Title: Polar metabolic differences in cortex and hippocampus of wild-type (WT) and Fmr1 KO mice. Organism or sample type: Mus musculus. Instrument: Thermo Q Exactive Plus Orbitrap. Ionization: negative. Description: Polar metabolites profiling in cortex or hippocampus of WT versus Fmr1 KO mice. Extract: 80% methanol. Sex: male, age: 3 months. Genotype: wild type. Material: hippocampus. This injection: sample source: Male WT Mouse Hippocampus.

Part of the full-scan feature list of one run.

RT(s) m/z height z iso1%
698 150.066 9.3e4 - -
698 95.024 7.6e4 - -
698 398.956 6.4e4 - -
698 169.492 5.3e4 - -
698 228.089 4.5e4 - -
698 458.948 1.1e5 - -
700 700.968 1.1e5 - -
700 382.953 5.3e4 - -
700 678.985 3.6e5 1 16
700 416.966 1.5e5 - -
700 478.922 6.2e4 1 13
701 376.945 8.0e4 - -
701 496.933 6.9e4 1 13
701 885.706 4.8e4 - -
703 159.984 1.1e5 - -
703 436.968 9.8e4 1 9
703 405.135 5.6e4 - -
703 418.955 1.7e5 1 10
703 660.975 9.1e4 1 15
703 339.005 4.3e4 - -
704 223.001 5.2e4 - -
704 241.012 1.2e5 1 17
705 191.011 4.7e4 - -
706 404.095 5.8e4 1 18
707 129.091 3.2e5 - -
707 404.131 3.2e5 - -
707 194.946 8.9e4 - -
707 272.089 8.5e4 - -
707 236.902 6.4e4 - -
707 342.960 6.8e4 1 9
708 159.113 1.2e5 - -
708 254.913 9.1e4 - -
710 113.034 4.2e4 - -
710 338.049 1.9e5 - -
711 390.116 1.7e5 - -
711 176.935 8.2e4 - -
713 304.061 1.8e5 - -
714 88.039 3.6e5 - -
714 248.023 1.2e5 - -
714 133.051 7.8e4 - -
714 154.965 4.7e4 - -
716 107.035 4.6e5 - -
716 143.107 3.1e5 - -
716 91.029 1.2e5 - -
716 136.051 1.1e5 - -
716 120.056 1.0e5 - -
716 118.040 1.0e5 - -
716 92.024 1.0e5 - -
716 134.035 9.2e4 - -
716 105.045 6.9e4 - -
716 150.066 6.7e4 - -
716 124.050 5.9e4 - -
716 147.067 5.8e4 - -
716 110.035 5.2e4 - -
716 162.066 5.0e4 - -
716 164.071 5.0e4 - -
716 189.077 4.9e4 - -
716 86.023 4.2e4 - -
716 125.034 4.2e4 - -
716 254.991 1.6e5 - -
717 543.951 3.6e5 - -
717 132.056 2.5e5 - -
717 148.051 1.7e5 - -
717 122.035 1.3e5 - -
717 163.062 1.2e5 - -
717 157.051 1.1e5 - -
717 187.061 6.0e4 - -
717 238.011 5.7e4 - -
717 126.055 5.1e4 - -
717 137.035 4.7e4 - -
717 144.056 4.5e4 - -
717 133.040 4.2e4 - -
719 370.021 6.8e4 - -
719 543.969 4.7e4 - -
719 544.954 1.0e5 1 57
720 129.091 2.7e5 - -
720 120.995 4.1e4 - -
721 143.107 3.0e5 - -
721 132.867 1.4e5 - -
721 204.033 1.1e5 - -
721 523.988 7.3e4 - -
723 271.473 8.4e4 - -
727 234.913 1.3e5 - -
727 917.981 4.5e4 - -
728 386.034 7.7e4 - -
729 252.924 7.4e4 - -
729 136.948 4.2e4 - -
730 134.864 7.1e4 - -
730 294.029 5.3e4 - -
732 88.039 3.8e5 - -
732 130.086 2.9e5 - -
732 174.946 2.2e5 - -
732 312.891 5.0e4 - -
733 145.051 4.0e5 - -
733 83.024 3.8e5 - -
733 132.056 3.7e5 - -
733 148.051 2.5e5 - -
733 131.035 2.4e5 - -
733 122.035 2.4e5 - -
733 136.051 2.3e5 - -
733 91.029 2.1e5 - -
733 163.062 2.0e5 - -
733 120.056 1.9e5 - -
733 134.035 1.9e5 - -
733 121.051 1.8e5 - -
733 118.040 1.7e5 - -
733 92.024 1.6e5 - -
733 157.051 1.6e5 - -
733 171.067 1.6e5 - -
733 108.019 1.5e5 - -
733 82.028 1.4e5 - -
733 105.045 1.4e5 - -
733 130.040 1.4e5 - -
733 133.051 1.3e5 - -
733 175.062 1.3e5 - -
733 107.024 1.2e5 - -
733 124.050 1.2e5 - -
733 150.066 1.2e5 - -
733 147.067 1.1e5 - -
733 123.055 1.1e5 - -
733 110.035 1.1e5 - -
733 162.066 1.0e5 - -
733 186.078 1.0e5 - -
733 172.062 9.9e4 - -
733 81.044 9.4e4 - -
733 82.040 9.0e4 - -
733 160.051 9.0e4 - -
733 189.077 8.9e4 - -
733 144.056 8.8e4 - -
733 95.024 8.3e4 - -
733 187.062 7.0e4 - -
733 208.934 6.9e4 - -
733 149.046 6.7e4 - -
733 146.071 6.0e4 - -
733 198.078 5.9e4 - -
733 184.062 5.8e4 - -
733 137.035 5.7e4 - -
733 114.018 5.3e4 - -
733 86.023 4.9e4 - -
733 135.030 4.8e4 - -
733 97.039 4.7e4 - -
733 166.061 4.5e4 - -
733 127.050 4.1e4 - -
735 323.146 1.0e5 1 13
735 158.943 4.8e4 - -
736 485.199 5.1e4 - -
740 400.945 9.6e4 - -
740 239.871 6.4e4 - -
740 198.917 4.9e4 - -
742 216.928 8.4e4 - -
745 88.039 2.9e5 - -
745 189.003 6.8e4 - -
745 236.870 5.3e4 - -
748 304.068 4.8e4 - -
749 286.057 1.4e5 - -
751 130.086 2.3e5 - -
751 87.007 1.4e5 - -
751 145.050 8.6e4 - -
751 175.062 5.5e4 - -
751 147.067 4.7e4 - -
752 143.107 3.1e5 - -
752 146.101 2.0e5 - -
752 319.064 1.7e5 - -
752 265.057 1.6e5 - -
752 230.151 1.1e5 1 15
752 185.090 7.7e4 - -
752 533.174 6.6e4 - -
753 110.999 4.0e4 - -
755 172.061 8.7e4 - -
755 244.166 6.3e4 1 16
755 284.041 1.8e5 - -
755 483.986 4.1e4 - -
756 129.091 2.8e5 - -
756 216.051 2.0e5 - -
756 146.045 1.4e5 - -
756 159.527 9.4e4 - -
756 358.018 6.9e4 1 15
757 342.044 4.6e5 1 13
758 440.021 8.6e4 1 19
758 462.004 9.3e4 - -
758 320.043 4.8e4 - -
759 111.007 3.2e5 - -
759 304.056 1.1e5 1 14
759 196.061 1.1e5 - -
759 663.115 4.6e4 - -
759 424.036 4.0e4 - -
761 96.976 8.8e4 - -
761 364.026 8.6e4 - -
762 88.039 3.1e5 - -
762 203.088 4.4e4 - -
762 287.039 4.4e4 - -
764 129.091 3.2e5 - -
764 109.039 2.5e5 - -
764 313.186 1.4e5 - -
764 157.051 1.0e5 - -
764 118.040 9.1e4 - -
764 124.050 5.0e4 - -
764 107.024 4.8e4 - -
764 99.007 4.7e4 - -
765 121.040 2.6e5 - -
765 130.040 1.2e5 - -
765 144.056 4.5e4 - -
765 198.078 4.4e4 - -
767 143.107 3.1e5 - -
767 121.028 2.8e5 - -
767 130.086 2.4e5 - -
767 117.018 2.3e5 - -
768 209.009 1.2e5 - -
769 111.007 2.0e5 - -
769 165.018 1.3e5 - -
771 166.053 2.5e5 1 10
772 88.039 3.5e5 - -
774 133.040 4.6e4 - -
777 124.006 2.4e5 - -
777 90.970 1.4e5 - -
777 153.066 4.2e4 - -
778 95.024 6.0e4 - -
780 143.107 3.0e5 - -
783 128.034 3.9e5 - -
784 109.039 3.5e5 - -
784 132.056 3.2e5 - -
784 145.051 2.5e5 - -
784 83.024 2.2e5 - -
784 148.051 1.9e5 - -
784 122.035 1.7e5 - -
784 131.034 1.6e5 - -
784 136.050 1.5e5 - -
784 163.062 1.5e5 - -
784 121.051 1.4e5 - -
784 118.040 1.3e5 - -
784 133.051 1.3e5 - -
784 92.024 1.2e5 - -
784 130.040 1.1e5 - -
784 157.051 1.1e5 - -
784 186.078 9.7e4 - -
784 175.062 9.2e4 - -
784 124.050 7.7e4 - -
784 110.035 7.4e4 - -
784 147.067 6.9e4 - -
784 149.046 6.6e4 - -
784 189.077 6.4e4 - -
784 137.034 6.0e4 - -
784 187.062 5.8e4 - -
784 173.046 5.1e4 - -
784 177.077 5.0e4 - -
784 144.056 4.8e4 - -
784 198.078 4.5e4 - -
784 146.035 4.5e4 - -
784 184.062 4.5e4 - -
784 202.073 4.5e4 - -
784 97.039 4.1e4 - -
785 154.061 1.1e5 - -
787 143.107 3.1e5 - -
787 175.024 2.8e5 - -
787 293.063 1.9e5 - -
787 271.081 6.2e4 - -
788 308.072 7.7e4 - -
788 315.045 5.5e4 - -
788 347.216 5.1e4 - -
790 195.086 3.2e5 - -
790 369.198 2.5e5 1 15
790 156.077 1.6e5 - -
790 235.079 1.1e5 - -
790 162.957 4.7e4 - -
791 211.060 5.0e4 - -
791 391.180 4.8e4 - -
793 129.091 2.7e5 - -
793 178.059 2.2e5 - -
793 130.086 2.0e5 - -
793 132.029 1.2e5 - -
793 174.101 7.6e4 - -
793 213.084 5.5e4 - -
794 107.035 4.2e5 - -
794 121.028 2.7e5 - -
794 162.066 7.5e4 - -
794 175.062 6.5e4 - -
794 149.046 5.6e4 - -
794 160.051 4.7e4 - -
794 172.062 4.4e4 - -
794 201.077 4.2e4 - -
794 116.024 4.1e4 - -
796 155.946 6.1e4 - -
797 143.107 3.0e5 - -
797 117.018 1.9e5 - -
797 146.045 1.2e5 - -
797 258.157 6.5e4 1 9
798 129.018 1.0e5 - -
800 133.013 8.7e4 - -
801 128.034 3.5e5 - -
801 107.035 3.4e5 - -
801 124.050 6.2e4 - -
803 145.061 6.1e4 - -
803 449.105 4.4e4 - -
806 130.086 2.1e5 - -
809 101.023 1.2e5 - -
810 128.034 3.4e5 - -
810 129.091 2.5e5 - -
812 145.051 1.9e5 - -
812 160.051 4.8e4 - -
812 93.008 4.6e4 - -
812 172.062 4.6e4 - -
813 134.035 1.3e5 - -
813 157.051 1.0e5 - -
813 131.035 9.2e4 - -
813 175.062 6.8e4 - -
813 107.024 5.5e4 - -
813 216.088 4.4e4 - -
813 149.046 4.4e4 - -
814 196.976 6.8e4 - -
816 143.107 3.1e5 - -
816 129.091 2.7e5 - -
819 286.912 4.2e4 - -
822 129.091 2.8e5 - -
822 162.959 8.4e4 - -
822 187.119 6.4e4 - -
825 166.053 2.9e5 - -
825 121.040 2.4e5 - -
825 152.045 4.5e4 - -
825 549.104 6.1e4 1 35
826 117.018 2.0e5 - -
826 112.936 1.0e5 - -
828 121.028 2.8e5 - -
828 94.992 1.3e5 - -
831 143.107 3.3e5 - -
832 166.053 3.3e5 1 9
832 313.931 4.2e4 - -
833 92.024 1.3e5 - -
833 131.035 1.0e5 - -
833 97.039 4.7e4 - -
838 109.039 3.4e5 - -
838 91.029 1.5e5 - -
838 157.051 1.4e5 - -
838 131.035 1.2e5 - -
838 187.062 7.7e4 - -
838 144.056 6.5e4 - -
838 202.073 5.7e4 - -
838 113.034 4.4e4 - -
839 115.075 3.5e5 - -
839 88.039 2.7e5 - -
841 143.107 3.0e5 - -
842 131.034 1.1e5 - -
844 208.934 1.1e5 - -
844 114.932 7.9e4 - -
844 210.931 4.6e4 - -
847 254.982 5.1e4 - -
847 116.024 5.0e4 - -
848 78.958 4.5e5 - -
848 143.107 3.5e5 - -
848 129.091 3.2e5 - -
848 265.148 1.3e5 - -
848 674.828 4.1e4 - -
852 166.053 3.2e5 - -
852 90.970 1.6e5 - -
852 120.055 1.3e5 - -
852 91.029 1.3e5 - -
852 134.035 1.3e5 - -
854 131.035 1.3e5 - -
854 105.045 9.2e4 - -
857 116.927 1.8e5 - -
857 125.034 6.4e4 - -
860 143.107 3.4e5 - -
860 129.091 3.1e5 - -
864 145.051 2.2e5 - -
864 121.051 1.4e5 - -
864 134.035 1.3e5 - -
864 131.034 1.2e5 - -
864 171.067 1.1e5 - -
864 133.051 1.1e5 - -
864 162.960 9.6e4 - -
864 175.062 9.1e4 - -
864 186.078 6.8e4 - -
864 160.051 6.5e4 - -
864 146.035 5.1e4 - -
864 312.172 4.9e4 - -
864 214.073 4.2e4 - -
864 184.062 4.1e4 - -
866 109.039 4.0e5 - -
866 83.024 2.7e5 - -
866 91.029 1.6e5 - -
866 136.050 1.5e5 - -
866 107.024 1.0e5 - -
866 150.066 9.5e4 - -
866 110.035 8.1e4 - -
866 189.077 7.8e4 - -
866 149.046 7.8e4 - -
866 177.077 6.8e4 - -
866 133.040 6.3e4 - -
866 119.024 6.0e4 - -
866 164.046 5.9e4 - -
866 172.062 5.9e4 - -
866 198.078 5.6e4 - -
866 173.046 5.3e4 - -
866 146.071 5.0e4 - -
866 138.066 4.9e4 - -
866 152.046 4.7e4 - -
866 216.089 4.5e4 - -
866 190.073 4.2e4 - -
866 120.019 4.1e4 - -
867 129.091 3.2e5 - -
868 143.107 3.6e5 - -
